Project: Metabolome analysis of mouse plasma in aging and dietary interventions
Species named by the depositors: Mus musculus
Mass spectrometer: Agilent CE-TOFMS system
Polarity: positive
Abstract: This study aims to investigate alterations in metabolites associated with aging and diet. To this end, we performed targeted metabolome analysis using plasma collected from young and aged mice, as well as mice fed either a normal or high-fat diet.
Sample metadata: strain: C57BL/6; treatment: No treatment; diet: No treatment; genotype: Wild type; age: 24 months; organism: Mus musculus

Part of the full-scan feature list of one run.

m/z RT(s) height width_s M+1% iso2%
164.985 2324 2.2e3 24 - -
66.578 2324 4.6e3 7 - -
68.074 2325 2.6e3 7 - -
385.291 2325 2.6e3 39 - -
67.441 2326 2.4e3 4 - -
151.094 2326 4.7e3 219 - -
66.437 2327 5.6e3 7 - -
297.239 2327 2.9e3 5 - -
457.336 2327 2.9e3 13 - -
165.008 2327 2.3e3 5 - -
87.079 2328 2.6e3 23 - -
66.926 2329 3.2e3 12 - -
64.918 2329 2.2e3 4 - -
163.008 2330 3.1e3 5 - -
68.997 2332 6.2e3 151 - -
66.799 2332 3.8e3 8 - -
67.257 2332 2.8e3 5 - -
101.009 2332 2.2e3 27 - -
116.986 2333 4.7e3 9 - -
67.318 2333 2.7e3 4 - -
165.014 2333 2.5e3 24 - -
125.039 2334 3.0e3 15 - -
197.224 2334 2.5e3 6 - -
67.025 2334 3.1e3 9 - -
66.324 2335 6.5e3 7 - -
93.024 2336 5.9e3 11 - -
66.841 2336 3.8e3 7 - -
429.319 2336 2.4e3 128 - -
107.072 2337 3.6e3 41 - -
161.054 2337 3.0e3 15 - -
251.079 2338 2.3e3 9 - -
267.228 2339 2.7e3 11 - -
66.286 2340 7.4e3 7 - -
64.975 2340 2.7e3 11 - -
68.023 2340 3.8e3 6 - -
297.239 2340 3.0e3 13 - -
93.019 2341 6.8e3 16 - -
251.073 2341 2.5e3 9 - -
182.038 2342 3.0e3 21 - -
66.465 2342 5.5e3 3 - -
116.996 2342 5.0e3 6 - -
297.245 2342 2.8e3 21 - -
67.323 2342 2.4e3 4 - -
67.021 2343 3.1e3 6 - -
67.564 2343 2.2e3 6 - -
64.020 2344 2.9e3 24 - -
125.039 2344 2.6e3 4 - -
66.484 2344 5.2e3 10 - -
183.216 2344 2.2e3 7 - -
129.033 2345 7.5e3 43 - -
163.001 2346 3.2e3 3 - -
137.032 2346 2.5e3 59 - -
97.212 2346 2.4e3 7 - -
165.007 2346 2.5e3 13 - -
66.728 2347 4.2e3 13 - -
87.081 2347 2.5e3 20 - -
66.672 2348 4.3e3 5 - -
162.996 2348 3.9e3 9 - -
311.261 2349 4.3e3 9 - -
385.291 2349 2.6e3 22 - -
101.009 2349 2.2e3 21 - -
67.002 2350 3.1e3 9 - -
67.484 2350 2.3e3 5 - -
68.020 2350 4.1e3 11 - -
182.033 2350 2.8e3 8 - -
267.228 2350 2.4e3 15 - -
66.324 2351 6.9e3 10 - -
67.436 2351 2.3e3 9 - -
64.933 2351 2.2e3 4 - -
153.035 2352 6.5e3 19 - -
107.069 2352 3.9e3 22 - -
67.361 2352 2.5e3 5 - -
67.276 2354 2.7e3 6 - -
93.024 2354 6.0e3 13 - -
487.358 2354 3.2e3 100 - -
297.245 2354 2.6e3 15 - -
457.352 2356 3.0e3 53 - -
297.239 2356 2.7e3 19 - -
197.224 2356 2.2e3 15 - -
66.563 2358 4.9e3 9 - -
385.298 2358 2.4e3 14 - -
68.023 2359 4.1e3 19 - -
83.149 2359 2.6e3 16 - -
195.028 2360 2.6e3 15 - -
116.996 2361 5.2e3 14 - -
182.033 2361 2.9e3 8 - -
161.054 2362 3.2e3 21 - -
377.323 2362 3.3e3 7 - -
64.923 2362 2.2e3 5 - -
66.493 2363 5.2e3 9 - -
68.068 2363 2.4e3 4 - -
66.333 2364 6.4e3 5 - -
66.705 2364 4.2e3 5 - -
66.024 2366 8.6e3 11 - -
129.033 2366 7.3e3 39 - -
267.228 2366 2.3e3 8 - -
67.441 2366 2.3e3 5 - -
93.019 2366 6.5e3 32 - -
67.380 2366 2.5e3 3 - -
51.106 2366 2.3e3 29 - -
197.224 2366 2.2e3 6 - -
66.286 2367 7.0e3 8 - -
67.313 2367 2.7e3 6 - -
66.568 2368 4.6e3 9 - -
66.907 2368 3.3e3 5 - -
67.450 2368 2.3e3 6 - -
66.314 2369 6.8e3 9 - -
161.058 2369 3.0e3 7 - -
67.238 2369 3.0e3 6 - -
251.080 2370 2.5e3 9 - -
67.579 2370 2.1e3 4 - -
67.550 2370 2.1e3 5 - -
487.358 2371 2.7e3 8 - -
153.035 2372 6.7e3 9 - -
66.681 2372 4.3e3 5 - -
64.020 2373 3.0e3 16 - -
116.996 2374 4.8e3 9 - -
66.282 2375 7.6e3 5 - -
83.149 2375 2.7e3 26 - -
66.757 2376 3.9e3 4 - -
153.031 2376 6.8e3 4 - -
130.051 2376 2.6e3 17 - -
135.028 2377 3.5e3 78 - -
67.266 2378 2.8e3 5 - -
182.038 2378 2.7e3 7 - -
51.106 2378 2.2e3 6 - -
67.025 2378 3.1e3 4 - -
66.502 2379 5.4e3 5 - -
66.625 2380 4.7e3 3 - -
66.771 2380 3.8e3 7 - -
197.229 2380 2.2e3 23 - -
68.018 2380 4.3e3 12 - -
66.253 2381 7.5e3 5 - -
267.228 2381 2.6e3 29 - -
68.073 2381 2.5e3 7 - -
64.016 2382 2.8e3 5 - -
161.054 2382 3.2e3 12 - -
107.073 2383 3.8e3 18 - -
182.033 2383 3.3e3 41 - -
87.080 2383 2.4e3 19 - -
66.230 2384 8.1e3 9 - -
297.245 2385 2.6e3 19 - -
425.213 2386 6.8e3 5 - -
87.080 2388 2.4e3 14 - -
251.080 2388 2.3e3 5 - -
153.031 2388 6.6e3 15 - -
165.014 2388 2.8e3 77 - -
68.076 2388 2.6e3 4 - -
153.035 2389 7.0e3 31 - -
101.009 2390 2.3e3 5 - -
116.996 2392 4.7e3 7 - -
51.105 2392 2.4e3 33 - -
66.436 2392 6.0e3 6 - -
182.038 2394 2.5e3 8 - -
122.059 2394 2.4e3 44 - -
66.324 2394 6.6e3 5 - -
68.023 2396 3.9e3 10 - -
251.074 2396 2.6e3 12 - -
64.928 2396 2.2e3 6 - -
425.219 2397 6.0e3 7 - -
93.024 2398 6.1e3 23 - -
66.465 2398 5.3e3 5 - -
66.540 2398 5.1e3 7 - -
107.069 2398 4.0e3 23 - -
161.059 2398 3.1e3 11 - -
67.427 2398 2.3e3 5 - -
66.738 2398 4.0e3 9 - -
67.342 2398 2.4e3 7 - -
129.029 2400 7.3e3 19 - -
68.018 2400 3.6e3 6 - -
251.067 2404 2.8e3 13 - -
197.229 2404 2.3e3 25 - -
66.230 2404 7.6e3 5 - -
331.031 2404 4.2e3 8 - -
251.018 2404 3.3e3 17 - -
66.380 2405 6.0e3 7 - -
313.016 2405 4.0e3 19 - -
83.149 2405 2.6e3 9 - -
64.018 2406 2.9e3 16 - -
87.080 2406 2.7e3 10 - -
233.006 2407 5.6e3 17 - -
67.162 2407 3.9e3 6 - -
68.072 2407 2.5e3 7 - -
331.024 2408 4.7e3 5 - -
66.625 2408 4.3e3 7 - -
97.171 2408 3.8e3 25 - -
93.019 2409 7.0e3 7 - -
116.996 2409 4.5e3 11 - -
161.059 2409 2.6e3 5 - -
68.023 2410 4.1e3 15 - -
66.258 2410 7.5e3 5 - -
267.229 2410 2.4e3 27 - -
66.521 2411 5.2e3 10 - -
66.738 2412 3.9e3 3 - -
153.031 2413 6.4e3 5 - -
153.035 2414 6.1e3 5 - -
125.039 2415 2.7e3 81 - -
161.054 2416 3.1e3 15 - -
66.851 2416 3.7e3 7 - -
297.245 2416 2.5e3 9 - -
84.077 2416 2.3e3 143 - -
107.069 2418 3.8e3 19 - -
117.006 2419 3.1e3 6 - -
116.986 2420 4.8e3 17 - -
182.038 2420 3.1e3 5 - -
135.024 2420 3.7e3 5 - -
67.257 2420 2.8e3 7 - -
68.019 2421 3.9e3 7 - -
129.029 2422 7.2e3 7 - -
97.171 2422 5.9e3 48 - -
51.106 2422 2.4e3 65 - -
73.061 2423 5.8e3 6 - -
164.985 2424 2.2e3 77 - -
165.063 2424 6.4e3 97 - -
162.996 2424 4.5e3 79 - -
135.028 2424 3.5e3 43 - -
84.961 2424 3.4e3 31 - -
182.033 2424 3.2e3 29 - -
97.216 2424 2.4e3 7 - -
297.239 2425 2.9e3 35 - -
425.212 2426 6.0e3 5 - -
83.149 2426 2.5e3 5 - -
197.229 2426 2.4e3 13 - -
153.031 2426 7.0e3 14 - -
64.984 2427 2.7e3 13 - -
67.389 2427 2.4e3 7 - -
64.784 2427 2.2e3 6 - -
267.234 2428 2.3e3 14 - -
66.024 2429 8.8e3 6 - -
67.181 2429 3.4e3 6 - -
425.220 2430 6.5e3 12 - -
97.203 2430 2.4e3 6 - -
66.709 2431 4.0e3 7 - -
67.162 2432 3.8e3 8 - -
129.033 2433 7.4e3 25 - -
161.059 2433 3.1e3 9 - -
67.276 2433 2.7e3 7 - -
197.224 2433 2.4e3 7 - -
66.390 2434 6.1e3 4 - -
66.813 2434 3.6e3 5 - -
251.079 2434 2.4e3 5 - -
66.319 2434 6.6e3 4 - -
153.035 2436 6.8e3 5 - -
84.963 2436 2.6e3 7 - -
297.246 2436 2.6e3 7 - -
87.077 2437 2.5e3 7 - -
385.291 2438 2.8e3 86 - -
153.031 2438 7.0e3 12 - -
107.073 2438 3.4e3 7 - -
251.073 2438 2.8e3 15 - -
369.295 2440 3.9e3 5 - -
66.211 2440 8.5e3 8 - -
197.224 2440 2.3e3 7 - -
116.996 2441 5.3e3 17 - -
66.785 2442 3.7e3 4 - -
153.035 2443 6.6e3 5 - -
67.209 2443 3.0e3 6 - -
66.564 2444 4.8e3 5 - -
377.323 2444 2.7e3 7 - -
93.020 2444 6.7e3 53 - -
66.710 2444 4.0e3 11 - -
297.239 2444 2.8e3 19 - -
425.213 2445 6.8e3 7 - -
66.029 2446 8.8e3 6 - -
68.020 2446 3.9e3 16 - -
83.149 2446 2.6e3 18 - -
101.010 2448 2.3e3 27 - -
66.230 2449 8.0e3 12 - -
425.220 2449 6.8e3 9 - -
66.625 2449 4.5e3 5 - -
153.035 2450 6.7e3 4 - -
162.996 2450 4.7e3 76 - -
66.672 2450 4.2e3 5 - -
135.024 2450 4.1e3 13 - -
111.995 2450 2.4e3 6 - -
195.028 2450 2.2e3 9 - -
193.036 2451 3.8e3 20 - -
66.860 2451 3.4e3 3 - -
64.980 2451 2.6e3 6 - -
267.228 2452 2.4e3 21 - -
385.298 2452 2.4e3 3 - -
215.019 2452 6.9e3 19 12 -
135.028 2452 3.4e3 49 - -
251.080 2452 2.3e3 13 - -
66.465 2453 5.4e3 7 - -
67.233 2454 2.7e3 7 - -
67.394 2454 2.5e3 8 - -
66.955 2454 3.1e3 8 - -
87.081 2455 2.7e3 41 - -
66.343 2456 6.6e3 5 - -
83.150 2456 2.7e3 9 - -
175.024 2457 3.8e3 11 - -
263.004 2457 3.3e3 19 - -
64.017 2458 3.3e3 75 - -
129.033 2460 6.8e3 20 - -
122.059 2460 2.2e3 10 - -
429.320 2461 2.2e3 86 - -
68.019 2462 4.2e3 5 - -
297.245 2462 2.8e3 11 - -
97.203 2462 2.3e3 9 - -
182.038 2463 2.7e3 5 - -
165.015 2464 2.5e3 13 - -
84.077 2465 2.2e3 27 - -
67.484 2466 2.2e3 5 - -
67.030 2468 3.2e3 9 - -
67.200 2468 3.0e3 5 - -
83.149 2468 2.6e3 35 - -
165.008 2468 2.5e3 5 - -
93.024 2469 5.4e3 7 - -
68.023 2469 4.0e3 8 - -
135.024 2469 3.0e3 6 - -
97.173 2470 3.6e3 6 - -
425.213 2471 6.4e3 9 - -
129.029 2472 7.8e3 15 - -
161.059 2472 3.1e3 21 - -
117.010 2472 2.5e3 4 - -
197.229 2472 2.3e3 39 - -
267.229 2473 2.5e3 29 - -
66.893 2474 3.6e3 5 - -
66.503 2476 5.2e3 6 - -
67.021 2476 3.3e3 6 - -
66.663 2478 4.1e3 3 - -
66.253 2478 7.8e3 4 - -
161.054 2478 3.0e3 15 - -
385.291 2480 2.5e3 31 - -
153.031 2482 7.1e3 19 - -
64.808 2482 2.3e3 5 - -
297.246 2484 2.6e3 11 - -
97.211 2484 2.5e3 8 - -
66.851 2485 3.6e3 6 - -
67.446 2485 2.3e3 9 - -
68.022 2486 4.0e3 9 - -
116.986 2486 4.9e3 7 - -
67.190 2486 3.4e3 8 - -
66.974 2487 3.4e3 4 - -
87.081 2488 2.3e3 7 - -
153.035 2488 7.1e3 15 - -
93.024 2488 5.8e3 8 - -
64.877 2488 2.1e3 7 - -
135.027 2489 3.3e3 18 - -
64.835 2489 2.2e3 6 - -
66.253 2490 7.7e3 8 - -
182.033 2490 3.6e3 43 - -
64.858 2490 2.1e3 6 - -
84.961 2490 2.8e3 51 - -
67.413 2490 2.4e3 4 - -
164.985 2490 2.2e3 24 - -
68.019 2491 4.4e3 7 - -
67.512 2491 2.2e3 6 - -
66.936 2493 3.4e3 7 - -
75.045 2493 2.4e3 43 - -
67.436 2494 2.3e3 5 - -
153.031 2495 6.7e3 7 - -
165.015 2496 2.5e3 7 - -
66.917 2498 3.3e3 7 - -
161.059 2498 2.9e3 7 - -
68.023 2499 4.1e3 7 - -
66.945 2499 3.4e3 6 - -
66.964 2500 3.2e3 6 - -
297.239 2500 2.9e3 17 - -
87.080 2500 2.7e3 11 - -
66.889 2501 3.4e3 5 - -
66.733 2502 4.0e3 5 - -
66.254 2503 7.9e3 5 - -
66.926 2504 3.3e3 9 - -
251.074 2504 2.9e3 65 - -
87.077 2504 2.4e3 8 - -
66.352 2506 6.3e3 4 - -
116.996 2506 5.9e3 8 - -
195.027 2506 2.3e3 31 - -
84.959 2506 2.8e3 15 - -
385.299 2506 2.2e3 14 32 -
129.033 2507 7.3e3 29 - -
66.502 2508 5.2e3 6 - -
377.323 2508 3.1e3 6 - -
251.080 2509 2.6e3 7 - -
425.220 2510 7.1e3 3 - -
161.054 2510 3.2e3 11 - -
66.903 2510 3.4e3 5 - -
64.938 2510 2.3e3 5 - -
64.858 2510 2.2e3 7 - -
66.423 2511 5.8e3 4 - -
297.245 2512 2.5e3 3 - -
129.029 2514 6.9e3 7 - -
66.870 2514 3.6e3 7 - -
116.991 2514 5.2e3 7 - -
66.771 2515 3.9e3 6 - -
97.212 2518 2.5e3 5 - -
